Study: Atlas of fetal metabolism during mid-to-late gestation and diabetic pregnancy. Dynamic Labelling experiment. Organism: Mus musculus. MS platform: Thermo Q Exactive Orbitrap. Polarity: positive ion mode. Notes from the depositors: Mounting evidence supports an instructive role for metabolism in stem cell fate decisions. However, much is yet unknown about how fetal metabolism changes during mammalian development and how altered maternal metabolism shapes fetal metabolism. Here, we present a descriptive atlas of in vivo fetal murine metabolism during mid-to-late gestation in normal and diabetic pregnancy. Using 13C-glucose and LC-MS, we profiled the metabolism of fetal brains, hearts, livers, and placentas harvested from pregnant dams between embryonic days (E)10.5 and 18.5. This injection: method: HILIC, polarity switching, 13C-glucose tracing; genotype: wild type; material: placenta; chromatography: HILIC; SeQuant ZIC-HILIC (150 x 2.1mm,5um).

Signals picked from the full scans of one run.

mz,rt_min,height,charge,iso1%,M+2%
310.1126,8.40,6.0e4,-,-,-
335.0630,8.40,5.6e4,-,-,-
292.1021,8.40,3.4e4,-,-,-
172.0718,8.40,2.3e4,-,-,-
141.1133,8.40,1.9e4,-,-,-
439.1414,8.40,1.7e4,-,-,-
173.0209,8.45,1.2e5,-,-,-
214.0141,8.45,1.2e5,1,17,-
195.0026,8.45,1.0e5,-,-,-
175.0826,8.45,7.5e4,-,-,-
560.0778,8.45,7.1e4,-,-,-
100.0219,8.45,5.6e4,1,11,27
282.1180,8.45,4.9e4,-,-,-
304.0997,8.45,4.4e4,-,-,-
128.9535,8.45,4.4e4,-,-,-
216.9844,8.45,4.1e4,-,-,-
140.0107,8.45,3.1e4,-,-,-
217.0239,8.45,2.7e4,-,-,-
176.0309,8.45,2.2e4,-,-,-
157.0970,8.45,1.2e4,-,-,-
176.9617,8.45,9.7e3,-,-,-
169.0858,8.45,9.6e3,-,-,-
314.1465,8.45,9.1e3,-,-,-
136.0757,8.45,9.1e3,-,-,-
101.0713,8.45,8.9e3,-,-,-
140.0706,8.45,8.0e3,-,-,-
155.0702,8.45,6.8e3,-,-,-
533.0776,8.51,6.9e4,-,-,-
264.0390,8.51,5.0e4,-,-,-
378.0702,8.51,4.0e4,-,-,-
445.1640,8.51,3.9e4,-,-,-
593.0871,8.51,2.4e4,-,-,-
360.0602,8.51,2.3e4,-,-,-
188.0553,8.51,1.8e4,-,-,-
249.1443,8.51,1.2e4,-,-,-
231.1338,8.51,1.0e4,-,-,-
347.0244,8.56,6.3e4,-,-,-
275.1708,8.56,4.2e4,-,-,-
176.0664,8.56,3.7e4,-,-,-
770.2790,8.56,3.1e4,-,-,-
145.1334,8.56,1.9e4,-,-,-
369.0066,8.56,1.8e4,-,-,-
377.1449,8.56,1.8e4,-,-,-
282.0344,8.56,1.7e4,-,-,-
113.1093,8.56,1.5e4,-,-,-
249.0630,8.56,1.3e4,-,-,-
306.0480,8.56,1.2e4,-,-,-
195.1225,8.56,1.0e4,-,-,-
227.2228,8.56,9.5e3,-,-,-
354.2097,8.56,7.4e3,-,-,-
140.1069,8.56,6.4e3,-,-,-
80.0500,8.56,5.6e3,-,-,-
97.0288,8.62,5.9e4,-,-,-
748.2967,8.62,5.2e4,-,-,-
315.0791,8.62,4.1e4,-,-,-
561.1962,8.62,3.7e4,-,-,-
284.0525,8.62,3.5e4,-,-,-
237.9962,8.62,3.4e4,-,-,-
260.0525,8.62,2.4e4,-,-,-
213.0154,8.62,2.1e4,-,-,-
450.1267,8.62,1.7e4,-,-,-
145.0606,8.62,1.5e4,-,-,-
369.0224,8.62,1.4e4,-,-,-
79.0231,8.62,1.3e4,-,-,-
357.0549,8.62,1.3e4,-,-,-
139.0753,8.62,8.2e3,-,-,-
175.0901,8.62,8.0e3,-,-,-
151.0865,8.62,7.7e3,-,-,-
173.0920,8.62,7.1e3,-,-,-
216.0141,8.67,1.2e5,-,-,-
191.0660,8.67,1.1e5,-,-,-
290.0197,8.67,8.5e4,-,-,-
639.1228,8.67,6.9e4,-,-,-
136.0481,8.67,4.5e4,-,-,-
234.0247,8.67,4.2e4,-,-,-
242.0785,8.67,4.1e4,-,-,-
296.0636,8.67,2.9e4,-,-,-
506.0130,8.67,2.5e4,-,-,-
442.1842,8.67,2.3e4,-,-,-
471.9996,8.67,2.3e4,-,-,-
279.1182,8.67,9.1e3,-,-,-
103.9559,8.67,8.9e3,-,-,-
339.3443,8.67,8.9e3,-,-,-
183.1013,8.67,6.6e3,-,-,-
144.0655,8.73,1.2e5,-,-,-
168.0654,8.73,9.1e4,-,-,-
323.1805,8.73,8.5e4,1,32,-
405.0084,8.73,8.3e4,-,-,-
262.1028,8.73,6.1e4,-,-,-
293.0973,8.73,5.4e4,-,-,-
652.0515,8.73,5.4e4,-,-,-
136.0214,8.73,4.6e4,-,-,-
308.0905,8.73,4.5e4,-,-,-
239.0313,8.73,4.5e4,-,-,-
611.0982,8.73,4.3e4,-,-,-
126.0550,8.73,3.5e4,-,-,-
426.9901,8.73,3.3e4,-,-,-
274.0914,8.73,3.2e4,-,-,-
187.0792,8.73,3.1e4,-,-,-
614.1079,8.73,2.4e4,-,-,-
212.1116,8.73,2.3e4,-,-,-
272.0873,8.73,1.7e4,-,-,-
212.0617,8.73,1.6e4,-,-,-
96.0448,8.73,1.6e4,-,-,-
257.0419,8.73,1.4e4,-,-,-
438.2074,8.73,1.4e4,-,-,-
259.0921,8.73,1.4e4,-,-,-
212.1280,8.73,1.4e4,-,-,-
124.0394,8.73,1.4e4,-,-,-
212.1144,8.73,1.2e4,-,-,-
211.1691,8.73,1.2e4,-,-,-
206.0665,8.73,9.1e3,-,-,-
196.0805,8.73,8.6e3,-,-,-
329.0047,8.73,8.5e3,-,-,-
433.3301,8.73,8.4e3,-,-,-
153.1021,8.73,8.3e3,-,-,-
125.0598,8.73,6.8e3,-,-,-
131.1624,8.73,6.4e3,-,-,-
235.0919,8.79,8.7e4,-,-,-
297.1745,8.79,7.7e4,-,-,-
234.1442,8.79,5.1e4,-,-,-
637.1353,8.79,4.8e4,-,-,-
187.0710,8.79,4.3e4,-,-,-
312.1750,8.79,4.2e4,-,-,-
273.1438,8.79,3.7e4,-,-,-
279.6857,8.79,3.3e4,-,-,-
189.1233,8.79,2.3e4,-,-,-
112.1163,8.79,2.3e4,-,-,-
487.1646,8.79,1.8e4,-,-,-
314.1816,8.79,1.7e4,-,-,-
294.1643,8.79,1.5e4,-,-,-
331.1466,8.79,1.4e4,-,-,-
145.0494,8.79,1.3e4,-,-,-
439.2101,8.79,1.1e4,-,-,-
166.0861,8.79,1.1e4,-,-,-
225.1231,8.79,9.6e3,-,-,-
110.0716,8.84,1.0e5,-,-,-
569.0547,8.84,4.1e4,-,-,-
268.1025,8.84,3.0e4,-,-,-
241.9854,8.84,2.6e4,-,-,-
405.1987,8.84,2.5e4,-,-,-
289.1615,8.84,2.0e4,-,-,-
261.1205,8.84,1.9e4,-,-,-
277.1388,8.84,1.8e4,-,-,-
207.9719,8.84,1.1e4,-,-,-
253.0081,8.84,1.1e4,-,-,-
127.0503,8.84,7.0e3,-,-,-
117.0700,8.84,6.7e3,-,-,-
232.1402,8.89,9.8e4,-,-,-
204.1341,8.89,8.6e4,-,-,-
193.0944,8.89,4.2e4,-,-,-
520.2522,8.89,3.3e4,1,42,-
144.9929,8.89,1.7e4,-,-,-
611.0090,8.89,1.1e4,-,-,-
708.2528,8.89,1.1e4,-,-,-
161.1283,8.89,9.5e3,-,-,-
297.1569,8.89,9.1e3,-,-,-
120.9662,8.95,1.2e5,-,-,-
137.0457,8.95,9.7e4,-,-,-
343.0114,8.95,8.9e4,-,-,-
446.0455,8.95,8.7e4,-,-,-
565.0824,8.95,8.5e4,-,-,-
466.0197,8.95,7.3e4,-,-,-
730.2360,8.95,5.9e4,1,34,-
90.0918,8.95,5.8e4,-,-,-
646.1945,8.95,4.9e4,1,31,-
587.0644,8.95,4.7e4,-,-,-
445.1638,8.95,4.3e4,-,-,-
349.0537,8.95,4.2e4,-,-,-
364.9933,8.95,3.5e4,-,-,-
589.0267,8.95,3.5e4,-,-,-
423.1818,8.95,3.2e4,-,-,-
375.0953,8.95,3.1e4,-,-,-
490.0723,8.95,3.0e4,-,-,-
488.0017,8.95,3.0e4,-,-,-
179.9820,8.95,2.8e4,-,-,-
205.0349,8.95,2.8e4,-,-,-
221.0766,8.95,2.4e4,-,-,-
730.0461,8.95,2.4e4,-,-,-
468.0279,8.95,2.2e4,-,-,-
161.9925,8.95,2.0e4,-,-,-
469.1048,8.95,1.9e4,-,-,-
787.2114,8.95,1.9e4,-,-,-
738.2437,8.95,1.7e4,-,-,-
609.0467,8.95,1.5e4,-,-,-
668.1748,8.95,1.5e4,-,-,-
526.2718,8.95,1.1e4,-,-,-
147.1127,9.00,1.1e5,-,-,-
220.0033,9.00,6.8e4,-,-,-
327.0084,9.00,6.1e4,-,-,-
217.0814,9.00,6.1e4,-,-,-
522.2020,9.00,5.8e4,1,23,-
219.1337,9.00,5.8e4,-,-,-
325.1121,9.00,4.4e4,-,-,-
247.1395,9.00,4.0e4,-,-,-
130.0862,9.00,3.5e4,-,-,-
262.1503,9.00,3.4e4,-,-,-
298.1367,9.00,3.1e4,-,-,-
559.1568,9.00,2.3e4,-,-,-
319.1607,9.00,2.1e4,-,-,-
